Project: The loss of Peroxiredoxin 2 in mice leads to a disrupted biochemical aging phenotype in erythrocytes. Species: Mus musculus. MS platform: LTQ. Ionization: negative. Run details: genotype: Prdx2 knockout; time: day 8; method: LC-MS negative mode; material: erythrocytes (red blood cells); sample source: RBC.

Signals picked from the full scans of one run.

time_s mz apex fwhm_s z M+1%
385 340.6 1.9e3 10 - -
385 562.4 1.7e3 2 - -
385 623.7 1.5e3 4 - -
385 244.2 4.4e3 8 - -
385 424.6 3.7e3 3 - -
385 415.7 3.1e3 6 - -
385 373.6 2.5e3 4 - -
385 408.7 2.2e3 2 - -
385 387.8 1.6e3 7 - -
385 509.9 1.6e3 4 - -
385 322.9 1.5e3 4 - -
385 542.1 1.4e3 2 - -
386 329.1 6.4e3 3 - -
386 439.4 2.8e3 4 - -
386 288.5 2.8e3 7 - -
386 450.7 2.4e3 4 - -
386 467.4 2.1e3 3 - -
386 400.0 2.1e3 3 - -
386 431.0 1.7e3 3 - -
386 314.9 3.4e3 4 - -
386 482.6 2.0e3 6 - -
386 331.8 1.9e3 7 - -
386 455.7 1.7e3 3 - -
386 626.5 1.5e3 3 - -
386 513.5 1.5e3 5 - -
386 475.3 1.4e3 3 - -
386 390.7 1.3e3 5 - -
386 631.9 1.3e3 3 1 55
386 335.7 1.3e3 4 - -
387 396.6 2.3e3 5 - -
387 432.7 2.3e3 7 - -
387 419.4 2.2e3 5 - -
387 461.5 1.6e3 3 - -
387 382.6 2.2e3 1 - -
387 379.0 2.1e3 9 - -
387 481.9 2.0e3 3 - -
387 650.1 2.0e3 3 - -
387 433.4 1.4e3 6 - -
388 328.8 5.4e3 8 - -
388 356.9 3.3e3 8 - -
